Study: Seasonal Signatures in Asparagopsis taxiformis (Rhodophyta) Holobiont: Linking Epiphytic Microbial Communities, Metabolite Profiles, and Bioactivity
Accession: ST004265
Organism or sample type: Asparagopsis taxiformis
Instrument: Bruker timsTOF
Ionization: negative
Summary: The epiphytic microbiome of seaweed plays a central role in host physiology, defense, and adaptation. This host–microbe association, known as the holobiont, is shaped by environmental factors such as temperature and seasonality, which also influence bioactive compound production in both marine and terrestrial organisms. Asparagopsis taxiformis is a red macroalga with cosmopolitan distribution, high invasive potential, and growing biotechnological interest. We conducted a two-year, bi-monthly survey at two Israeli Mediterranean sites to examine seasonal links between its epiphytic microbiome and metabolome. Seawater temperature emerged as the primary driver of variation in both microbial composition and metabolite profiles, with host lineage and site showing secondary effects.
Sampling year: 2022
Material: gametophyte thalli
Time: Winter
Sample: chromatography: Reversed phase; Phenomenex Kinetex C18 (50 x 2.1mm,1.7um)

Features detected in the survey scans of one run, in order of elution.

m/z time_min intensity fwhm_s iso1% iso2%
528.6657 4.37 4.0e3 35 - -
570.5717 4.37 3.1e3 21 - -
568.5736 4.37 3.1e3 29 - -
465.6706 4.37 2.6e3 24 - -
526.5831 4.37 2.4e3 19 - -
594.5774 4.37 2.2e3 20 - -
210.8876 4.37 2.0e3 30 - -
932.3384 4.37 1.9e3 19 - -
912.3302 4.37 1.4e3 10 - -
614.5619 4.37 1.2e3 13 - -
524.5846 4.39 2.7e3 21 - -
572.5712 4.39 2.5e3 16 - -
566.5762 4.39 2.3e3 32 - -
592.5793 4.39 1.7e3 21 - -
530.6633 4.39 1.5e3 28 - -
336.8387 4.39 1.4e3 15 - -
238.7541 4.41 2.3e3 15 - -
440.6623 4.41 2.0e3 24 - -
524.6688 4.41 2.0e3 29 - -
528.5820 4.41 1.7e3 8 - -
574.5709 4.41 1.6e3 12 - -
332.7198 4.41 1.6e3 22 - -
616.5594 4.41 1.4e3 13 - -
596.5694 4.41 1.3e3 8 - -
394.6888 4.41 1.2e3 17 - -
446.6562 4.43 5.4e3 19 - -
240.7522 4.43 2.0e3 18 - -
598.5650 4.43 2.0e3 12 - -
288.7332 4.43 1.4e3 10 - -
332.8422 4.43 1.4e3 21 - -
910.3325 4.43 1.3e3 6 - -
284.8244 4.45 2.0e3 16 - -
600.5627 4.45 1.6e3 11 - -
334.8420 4.47 2.2e3 31 - -
312.7733 4.47 2.1e3 56 - -
424.6736 4.47 2.0e3 34 - -
316.7954 4.47 1.8e3 9 - -
278.8080 4.47 1.7e3 14 - -
316.8319 4.49 3.7e3 28 - -
810.4382 4.49 3.6e3 18 - -
470.6773 4.49 2.9e3 34 - -
760.4539 4.49 2.8e3 50 - -
758.4560 4.49 2.8e3 46 - -
314.8338 4.49 1.7e3 19 - -
762.4520 4.49 1.6e3 40 - -
195.1029 4.49 1.5e3 8 - -
802.4456 4.51 3.6e3 18 - -
318.8296 4.51 1.7e3 25 - -
512.5858 4.53 2.3e3 9 - -
508.5896 4.55 4.3e3 12 - -
510.5873 4.55 3.8e3 12 - -
310.7754 4.55 2.2e3 53 - -
268.8279 4.55 2.1e3 38 - -
474.6658 4.55 1.3e3 5 - -
506.5915 4.57 2.8e3 10 - -
756.4583 4.57 2.0e3 42 - -
476.6633 4.57 1.9e3 10 - -
228.9323 4.57 1.3e3 23 - -
758.5182 4.57 1.2e3 8 - -
206.9505 4.59 1.5e3 40 - -
352.7857 4.60 1.7e3 27 - -
354.7837 4.62 1.8e3 42 - -
434.7737 4.62 1.2e3 10 - -
304.9321 4.64 3.7e3 11 - -
266.8295 4.64 1.2e3 11 - -
444.7570 4.66 1.7e3 13 - -
485.6847 4.66 1.3e3 7 - -
363.7237 4.68 1.6e3 10 - -
442.7594 4.68 1.5e3 7 - -
446.7560 4.68 1.3e3 7 - -
255.2333 4.70 1.2e3 17 - -
293.7684 4.70 1.2e3 18 - -
179.0351 4.72 4.9e3 13 - -
236.9053 4.72 3.4e3 12 - -
234.9075 4.72 3.3e3 12 - -
362.7335 4.72 3.2e3 16 - -
122.9677 4.72 2.3e3 108 - -
319.1553 4.72 1.8e3 13 - -
274.8209 4.72 1.8e3 19 - -
365.7227 4.72 1.6e3 10 - -
224.8764 4.72 1.4e3 14 - -
368.7278 4.76 3.5e3 18 - -
322.8396 4.76 3.1e3 12 - -
382.7431 4.76 2.4e3 13 - -
376.7493 4.76 2.3e3 21 - -
320.8405 4.76 1.8e3 13 - -
324.8372 4.76 1.7e3 5 - -
366.8292 4.76 1.4e3 8 - -
151.0405 4.78 2.8e3 11 - -
518.6776 4.78 2.2e3 9 - -
516.6787 4.78 1.5e3 5 - -
474.6865 4.78 1.5e3 7 - -
465.6726 4.78 1.4e3 10 - -
390.6977 4.78 1.2e3 10 - -
242.1765 4.81 3.4e3 8 - -
424.6900 4.81 3.2e3 60 - -
316.8148 4.81 2.3e3 16 - -
394.8965 4.81 1.6e3 7 - -
520.6736 4.81 1.3e3 8 - -
314.8169 4.83 2.2e3 19 - -
